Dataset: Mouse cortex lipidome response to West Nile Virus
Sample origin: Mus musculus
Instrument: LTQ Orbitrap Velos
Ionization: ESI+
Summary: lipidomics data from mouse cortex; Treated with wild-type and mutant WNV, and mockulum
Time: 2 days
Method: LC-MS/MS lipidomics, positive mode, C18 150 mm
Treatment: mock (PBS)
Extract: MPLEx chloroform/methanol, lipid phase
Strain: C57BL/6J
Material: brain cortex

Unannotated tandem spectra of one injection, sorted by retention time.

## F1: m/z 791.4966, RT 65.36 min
strong (>30%): 527.2521 650.6678 693.6404 748.3816 761.6743
medium (5-30%): 281.0194 322.1139 356.8700 479.7701 611.1443 635.5621 709.4042 755.7605 774.4227
weak (<5%): 371.0557 515.6274

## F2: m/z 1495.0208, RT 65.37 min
strong (>30%): 871.5869 872.5624 893.4259 897.4772 898.5437 919.5535
medium (5-30%): 598.5032 623.5985 624.5250 851.4481 854.5518 869.5938 875.6304 879.4183 895.4409 899.6959 901.6309 920.6573

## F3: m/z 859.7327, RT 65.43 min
strong (>30%): 772.6017 803.3729 804.3530
medium (5-30%): 169.1958 197.8205 577.1822 625.6633 690.7533 757.6335 799.0189 800.5503 801.3434 824.0803 825.6970
weak (<5%): 380.8659 399.7581 693.2391

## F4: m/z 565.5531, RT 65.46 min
strong (>30%): 210.9578 253.2552 275.1128 299.3512 309.3501 493.5981 496.4304 523.5658 547.2474 550.1122
medium (5-30%): 135.0642 323.2650 327.3689 339.9270 396.3559 401.4735 450.4038 548.4448

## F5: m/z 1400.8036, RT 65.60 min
strong (>30%): 755.3550
medium (5-30%): 753.3546 754.3572

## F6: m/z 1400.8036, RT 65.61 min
strong (>30%): 755.3564
medium (5-30%): 753.4258 754.4064
weak (<5%): 756.1480

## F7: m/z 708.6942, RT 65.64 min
strong (>30%): 495.2644 551.3274 607.3898
medium (5-30%): 184.0726 264.2687 409.3309 663.4518
weak (<5%): 95.0854 111.1081 185.0751 300.9470 407.3171 411.3481 439.2012 603.5389 609.4323 651.4893 693.3528

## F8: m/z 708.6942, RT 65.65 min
strong (>30%): 663.4590
medium (5-30%): 690.6572
weak (<5%): 313.2912 314.3009 407.3514 409.4502 411.3311 451.4449 452.4503 603.5781 607.3171 632.7644 650.6809 664.4899 691.6306

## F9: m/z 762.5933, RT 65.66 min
strong (>30%): 183.9701
medium (5-30%): 184.9549
weak (<5%): 186.0754 351.9834 394.9068 464.8336 621.6002 650.5996 665.1792 702.7645 719.5494 743.9421 744.8821 746.8031

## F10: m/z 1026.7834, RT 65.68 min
strong (>30%): 971.5929
medium (5-30%): 863.8773 915.8757 936.1420 968.5989 1008.9796
weak (<5%): 389.1534 400.1889 413.0928 417.4364 637.4859 782.1134 805.7793 862.7244 919.7532 946.9805 996.9739 1007.7194

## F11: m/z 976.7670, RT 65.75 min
strong (>30%): 915.8134 959.0137
medium (5-30%): 253.1953 581.2748 677.6634 702.7069 779.6725 801.7126 824.3984 835.5284 846.4034 919.7726 920.6332 940.8610 962.0284
weak (<5%): 597.8795 687.5171

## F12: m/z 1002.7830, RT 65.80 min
strong (>30%): 389.3154 392.2348 513.7041 641.7896 643.2000 661.4955 666.7166 712.5145 901.1144 911.0122
medium (5-30%): 376.4489 985.8075

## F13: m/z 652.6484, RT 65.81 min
strong (>30%): 341.3908 342.3277 634.7509
medium (5-30%): 142.9926 161.1518 169.0899 171.0698 173.1479 186.1379 209.1884 211.0832 239.2046 265.2585 267.2901 268.3262 294.3419 368.3369 635.5499

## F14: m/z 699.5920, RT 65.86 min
strong (>30%): 357.2531 429.2714 681.6564
medium (5-30%): 375.2125
weak (<5%): 181.2235 269.2823 385.2697 430.3209 447.3062 679.9282 680.9345 682.6811 683.5394

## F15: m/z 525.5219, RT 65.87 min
strong (>30%): 507.5286
medium (5-30%): 453.4991
weak (<5%): 451.4519 508.3812

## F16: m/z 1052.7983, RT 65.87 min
strong (>30%): 526.3394 766.6642
medium (5-30%): 302.3643 402.3848 444.3741 544.4174 655.5282 692.6753 696.6726 714.7032 735.7332 748.6124 869.8300 969.4086 992.9688 995.2075 996.6465 1010.0214

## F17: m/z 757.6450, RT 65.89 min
strong (>30%): 503.1443 698.4653 699.6675 739.6731
medium (5-30%): 183.9718 281.0600 390.3508 391.3464 429.1885 574.2694 603.5591 697.6400 740.6776
weak (<5%): 392.3202 505.3916 616.6926 627.4772 669.8656

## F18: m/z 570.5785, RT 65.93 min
strong (>30%): 444.5114 462.4676 570.5857
medium (5-30%): 258.0466 279.0108 315.2023 330.1816 429.3674 430.7236 432.0142 467.5471 468.2642 510.1840 516.9317 533.2289 534.7689 548.2485 553.4214

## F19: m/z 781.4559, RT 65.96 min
strong (>30%): 389.4094 407.3945 764.3984
medium (5-30%): 340.0193
weak (<5%): 153.2006 221.2554 291.2793 293.3119 392.4178 575.7771 762.8516

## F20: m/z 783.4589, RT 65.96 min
strong (>30%): 184.1031 389.4633 407.3700 408.4462 409.5038 724.6136 766.4037
medium (5-30%): 184.9822 293.2441 340.0752 341.0137 342.0203 391.4796 603.6183 642.9215 723.6246 740.6495 765.0029

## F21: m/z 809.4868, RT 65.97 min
strong (>30%): 629.6040 647.6180
medium (5-30%): 265.2747 426.3948 556.9909 628.4466 646.5227 696.7458 791.7301
weak (<5%): 356.4165 410.2209 412.1387 449.2654 591.7302 615.8119 617.6559 631.5316 751.6912

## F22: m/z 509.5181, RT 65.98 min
strong (>30%): 455.5075
medium (5-30%): 434.5226 435.4728 454.4984
weak (<5%): 266.3110 309.2997 417.4922 453.4862 456.5475

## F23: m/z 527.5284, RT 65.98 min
strong (>30%): 455.5058 509.5879
medium (5-30%): 386.1870 401.3436 419.4622 431.3838 454.5092 482.6974 492.4509
weak (<5%): 137.1512 510.4173

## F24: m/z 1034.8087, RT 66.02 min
strong (>30%): 627.5612
medium (5-30%): 430.3527 676.4493 905.9202
weak (<5%): 341.2552 379.1780 405.1190 431.3495 600.3519 628.4205 629.6033 648.4658 723.7506 937.2894 1007.3730 1016.2147

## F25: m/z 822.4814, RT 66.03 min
strong (>30%): 264.3326 642.7679 660.8278
medium (5-30%): 553.5316 599.5471 630.6945 643.4229 644.8547 678.0487 681.7266 724.8678 787.6140 804.9240
weak (<5%): 320.3634 429.9667 454.2819 637.6896 664.6163

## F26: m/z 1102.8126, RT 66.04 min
strong (>30%): 550.3770 792.7653 1043.8280
medium (5-30%): 417.4066 451.5215 496.3902 516.2606 568.2642 602.4679 796.5862 818.7981 835.4755 864.8269 919.7085 1027.6616 1084.9573
weak (<5%): 468.1295 504.2723

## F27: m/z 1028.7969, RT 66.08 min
strong (>30%): 968.4229 998.7697 1011.0880
medium (5-30%): 676.9783 687.5781 746.4174 763.4666 805.9037 811.8947 861.2917 877.2253 950.5791 964.8942 971.7559 973.8013 1012.5073
weak (<5%): 772.1602 798.8130

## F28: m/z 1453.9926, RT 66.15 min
strong (>30%): 576.4509 831.6584 849.4366 851.5986 876.7489 877.5831 878.6515 879.6437 1093.8014 1374.0170 1436.2645
medium (5-30%): 575.4110 579.7711 603.7191 852.5846 869.3976 1209.0414 1420.8271

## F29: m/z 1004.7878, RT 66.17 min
strong (>30%): 357.0879 360.3599 636.4310 766.7942 833.8889 961.5408 966.0763 968.0063 987.0322
medium (5-30%): 345.1155 377.7552 394.1697 498.5705 701.8549 851.3374 932.0624 967.0736 986.0676

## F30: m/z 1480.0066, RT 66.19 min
strong (>30%): 602.5643 876.6123 877.6143 878.5135
medium (5-30%): 576.7828 603.5571 604.6624 849.5043 852.7528 853.7098 873.6343 874.6541 875.5115 879.5637 880.6412 965.9569 999.4253 1461.0958

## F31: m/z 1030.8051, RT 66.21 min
strong (>30%): 267.0859 399.1773 403.9730 651.6620 764.7283 766.5804 767.7528 793.6055 843.6930 847.7953 880.5702 933.2449 935.7025 947.7869 974.6084 975.8208 1000.7683 1013.2147

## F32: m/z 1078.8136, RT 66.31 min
strong (>30%): 1019.7885 1041.3099 1060.7098
medium (5-30%): 571.3625 1033.2163 1035.2117 1061.5261

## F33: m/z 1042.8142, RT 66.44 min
strong (>30%): 560.5759 658.5523
medium (5-30%): 310.3100 385.2733 640.5416
weak (<5%): 91.0542 93.0699 95.0854 105.0699 107.0854 119.0853 121.1010 131.0853 307.2986 392.2914 415.2723 542.5653 578.5861

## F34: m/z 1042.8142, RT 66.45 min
strong (>30%): 658.5634
medium (5-30%): 578.7568 603.6270 662.9443 760.2843 1014.0839 1017.2308 1024.7153 1037.4387
weak (<5%): 925.3301 940.6741 1025.6188

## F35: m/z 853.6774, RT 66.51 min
strong (>30%): 265.3055 483.2962 577.7529 835.1147 835.8225
medium (5-30%): 256.9560 361.2727 401.1867 415.2764 571.5761 709.7268 725.8693 772.5955 781.6501 794.7042 820.5043 826.1095 837.2723

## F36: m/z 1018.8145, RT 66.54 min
strong (>30%): 611.6606 630.6769 1000.5237
medium (5-30%): 389.3491 532.6250 602.5830 639.7261 681.2517 750.6908 754.2728 778.7063 893.9241 920.0579 958.4808 989.4368 1001.1356 1002.0388 1002.9556

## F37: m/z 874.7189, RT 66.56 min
strong (>30%): 183.9908 601.5400
medium (5-30%): 393.2341 598.8387 600.4537 641.4471 794.6902 857.2272 872.7009
weak (<5%): 274.8706 312.7027 463.6686 497.6734 534.2901 578.3491 631.7845 689.5923 775.7120

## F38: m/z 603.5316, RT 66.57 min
strong (>30%): 265.1738 603.5289
medium (5-30%): 135.0222 247.1500 321.2511 529.4963
weak (<5%): 149.1013 151.0460 153.0769 163.1233 165.0852 266.1588 285.2041 322.2752 339.3022 511.5880 547.6040 585.5927

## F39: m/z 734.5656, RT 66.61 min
strong (>30%): 184.0150
medium (5-30%): 185.1020 678.5673
weak (<5%): 286.3530 454.3393 477.3977 479.5357 482.3783 483.8292 497.4240 535.7009 614.3702 643.6935 697.6399 701.8245 715.8608 716.6620 717.6868

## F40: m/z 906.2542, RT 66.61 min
strong (>30%): 149.0445 221.0837 225.0423 239.0941 281.0504 285.0088 299.0609 341.0168 355.0690 359.0276
medium (5-30%): 167.0550 207.0314 266.9979 344.9756 400.9836 415.0354 418.9938 429.0877

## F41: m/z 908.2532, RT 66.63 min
strong (>30%): 149.0444 221.0835 225.0423 239.0941 281.0503 285.0087 299.0605 341.0169 343.0149 355.0688 356.0686 357.0662 359.0275 360.0272 361.0251
medium (5-30%): 342.0173 429.0873 431.0853

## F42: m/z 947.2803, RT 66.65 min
strong (>30%): 264.1494 530.5594
medium (5-30%): 532.5923 548.4900 682.6742
weak (<5%): 282.3123 411.3048 437.4488 502.6091 531.2166 673.3568 788.7618 792.0811 838.0499 890.1842 911.8135 929.9321 930.9685

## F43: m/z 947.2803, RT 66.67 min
strong (>30%): 564.9521 673.5607 930.0756
medium (5-30%): 278.9739 382.1335 425.7504 521.5515 522.3583 543.4273 563.3941 619.2788 641.4190 650.1704 651.6551 672.6559 723.9558 875.9592 905.6471

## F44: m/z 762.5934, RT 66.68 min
strong (>30%): 184.0479
medium (5-30%): 185.0194 186.0106 340.6871 368.0954 423.2684 524.2923 563.4187 621.5152 672.7562 673.8496 690.9241 706.9364 719.6843 744.5692 745.8082
weak (<5%): 254.2383 638.4829

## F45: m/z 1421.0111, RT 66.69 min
strong (>30%): 1018.9180 1136.7766 1390.5890
medium (5-30%): 541.2540 873.7102 889.7297 1138.3479 1222.2814 1401.7299

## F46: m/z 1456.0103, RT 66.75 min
strong (>30%): 577.8341 850.5656 851.5593 852.8417 901.4631 1437.7377
medium (5-30%): 601.4722 604.3883 647.0651 823.7889 833.2469 836.5016 853.7777 870.7352 877.5565 879.5984 1396.0562 1419.8031

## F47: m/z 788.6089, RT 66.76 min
strong (>30%): 184.0572
medium (5-30%): 770.8389
weak (<5%): 392.3425 397.4237 495.1846 499.4003 506.4448 550.8134 556.3527 558.4417 563.6095 572.7928 628.6384 689.4482 748.6793 760.5027 769.9019 772.6074

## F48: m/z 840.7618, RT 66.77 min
strong (>30%): 343.2833 655.7406 699.7054 777.7803 822.8856
medium (5-30%): 184.1339 443.3879 458.4473 492.4252 546.5172 578.5510 660.8069 684.4070 739.4305 763.9733 785.0461 796.7783 824.8712

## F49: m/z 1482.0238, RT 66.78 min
strong (>30%): 567.1846 855.6525 878.6785 1079.0529 1312.0775 1359.0918 1383.8630 1460.9065 1463.3395 1464.3307
medium (5-30%): 602.8929 604.4526 627.5757 651.5833 876.4839 1363.7458 1424.3225 1443.1857

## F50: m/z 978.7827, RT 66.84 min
strong (>30%): 478.4740 546.4106 559.5343 652.7300 670.7884 695.4487 781.7493 825.5350 881.4976 927.6147 940.9589 959.8721 961.3173 961.9960
medium (5-30%): 549.3744 562.6196 741.9832 891.8153

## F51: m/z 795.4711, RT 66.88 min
strong (>30%): 615.6802 617.6902 633.7034
medium (5-30%): 209.0948 487.7170 519.4777 544.5938 611.6282 614.7238 622.4540 697.6445 701.5980 736.7817 737.9357 774.6212 777.8539
weak (<5%): 177.0350 423.4310

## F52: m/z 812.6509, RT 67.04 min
strong (>30%): 606.6654 633.7719 673.6097 715.5415 795.8025 796.6805
medium (5-30%): 184.0148 207.9822 493.4697 507.5536 651.4569 656.6103 755.3698 770.6984 771.5940 778.8245 784.6117 797.4847

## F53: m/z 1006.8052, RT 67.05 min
strong (>30%): 284.1383 414.0106 480.2175 614.8771 682.4839 750.7576 755.4260 968.0741 976.5096 978.9619 988.7446 989.3551
medium (5-30%): 232.8642 723.8619 754.8258 839.5472 922.8381

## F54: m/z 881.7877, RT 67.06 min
strong (>30%): 257.0804 411.3347 462.3042 499.3732 577.7263 597.6427 599.5013 600.1995 681.7974 697.8918 741.3716 793.6637 822.0612 827.0989 832.6642 863.0652 864.0958 864.9210

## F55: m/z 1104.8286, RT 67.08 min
strong (>30%): 721.7321 780.9419 1045.7056 1086.4159 1087.0894 1092.1252 1094.5245
medium (5-30%): 471.0540 794.4276 935.1030 1007.0305 1077.4023

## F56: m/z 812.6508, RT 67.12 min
strong (>30%): 632.7455 794.5735
medium (5-30%): 184.1975 486.4785 634.0115 634.8151 648.6219 650.6611 714.6447 725.6794 738.5011 754.3541 755.4763 796.1082
weak (<5%): 265.2291 529.2903

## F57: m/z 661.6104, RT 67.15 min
strong (>30%): 265.2119 292.2549 643.6523
medium (5-30%): 237.1459 247.1781 293.3192 310.2531 321.3445 323.3286 397.3541 425.3916 587.6591 631.7814 642.6977 644.5850
weak (<5%): 305.3585 311.2679 569.6617

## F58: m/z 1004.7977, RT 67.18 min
strong (>30%): 740.5938 766.5951 821.6954 945.0443
medium (5-30%): 496.3546 504.4486 522.1018 549.4653 560.8131 574.6927 607.5311 692.6315 722.6180 741.6310 748.3917 768.5983 985.9543 986.8466

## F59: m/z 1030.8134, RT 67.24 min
strong (>30%): 847.1829 969.6078 970.8785 1011.7753 1012.9951
medium (5-30%): 523.4066 607.1924 614.8735 678.4954 732.0160 764.6936 767.6632 842.6334 861.8982 889.7140 934.9105 974.9309 1013.8884

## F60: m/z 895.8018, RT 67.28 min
strong (>30%): 386.3781 409.0299 443.4878 511.4404 567.4763 568.4996 715.8629 837.7419 877.9597
medium (5-30%): 221.0187 403.4732 479.5082 628.3099 637.2689 689.5343 714.8573 721.8308 747.6693

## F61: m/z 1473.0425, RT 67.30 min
strong (>30%): 573.5865 578.7714 849.4312 850.6348 855.6255 858.6298 871.3873 872.4672 873.5974 874.5354 875.7352 876.5513 897.5812 898.5165 899.8811 924.6335
medium (5-30%): 832.1533 853.4614

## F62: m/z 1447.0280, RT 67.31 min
strong (>30%): 575.5371 796.7153 849.4359 850.5321 871.3848 872.5026 1386.0725 1428.1093
medium (5-30%): 499.4031 776.4136 795.9331 831.5105 843.5449 851.5917 861.6008 874.5597 900.4242 921.5297

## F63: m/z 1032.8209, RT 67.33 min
strong (>30%): 184.0730
medium (5-30%): 124.9996 185.0767
weak (<5%): 98.9841 104.1068 186.0773

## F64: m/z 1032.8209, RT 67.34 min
strong (>30%): 235.1523 506.2205 644.4735 847.6058 961.6858 989.0999 1002.9226 1013.8085 1015.0475 1015.8153
medium (5-30%): 471.5671 720.4784 721.1099 767.4429 794.1272 877.0459 927.2693 979.9927

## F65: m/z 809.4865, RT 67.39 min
strong (>30%): 629.6111 647.7653
medium (5-30%): 264.3165 347.3593 495.2644 528.6862 631.7137 647.1121 668.5399 669.7837 737.5593 773.8234 791.8151
weak (<5%): 263.2231 451.0504 617.7332 623.8761 771.6287

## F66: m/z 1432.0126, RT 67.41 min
strong (>30%): 854.5073 1368.5219 1414.4158
medium (5-30%): 782.9103

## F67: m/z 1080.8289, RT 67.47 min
strong (>30%): 1021.9160 1063.2498
medium (5-30%): 436.1051 441.2733 470.5102 526.3926 544.7050 549.4418 796.7031 866.3743 884.8020 992.2589 1009.2941 1020.9214 1024.6624 1026.1483 1045.3562 1046.1454

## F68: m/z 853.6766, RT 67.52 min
strong (>30%): 501.4517 504.7458 628.7793 668.8871 739.5911 766.7428 795.8036 819.8450 825.9141 834.8844 835.9193
medium (5-30%): 685.3967 756.7312 807.7231

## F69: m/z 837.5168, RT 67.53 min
strong (>30%): 653.6623 656.9254 683.5414 761.4552 791.6274 795.5425
medium (5-30%): 466.0404 497.5184 549.4419 594.5236 658.8903 676.9507 697.5369 740.9867 809.9097 819.8864 820.7731 822.5687

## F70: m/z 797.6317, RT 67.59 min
strong (>30%): 197.0275 617.6799
medium (5-30%): 198.0832 199.0489 517.4733 586.4984 598.5439 601.7039 612.6074 613.8734 619.7204 635.7858 659.5457 715.6719 741.7986 755.8528 765.7343 779.6550

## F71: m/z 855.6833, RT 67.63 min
strong (>30%): 855.6853
medium (5-30%): 343.2978 414.3110 453.4524 571.3469 599.5150 694.5328 714.5398 736.2665 757.5133 810.9692 823.8834 837.2911 837.9117 838.6377
weak (<5%): 721.7410 795.6027 819.7858

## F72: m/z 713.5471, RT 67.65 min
strong (>30%): 197.0222
medium (5-30%): 237.1869 435.4996 503.4781 517.6147 524.8893 535.3986 549.4879 552.5158 577.5724 603.4686 629.5189 630.6097 631.6135 657.6602 681.6659 695.6288 696.6377

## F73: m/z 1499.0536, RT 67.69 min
strong (>30%): 601.5597 849.3120 850.4081 871.5249 873.5194 874.5126 875.5073 876.4421 877.6466 878.6160 895.5236 896.7042 897.6136 898.6376 899.6755 900.5005 923.5612 924.6504

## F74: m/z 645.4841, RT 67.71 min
strong (>30%): 197.0155
medium (5-30%): 237.0665 393.3831 435.5228 449.3971 461.4351 509.3709 535.4133 549.3702 563.4658 575.4097 613.5030 627.5360
weak (<5%): 154.0445 257.2444 495.3900 521.4589 589.4998
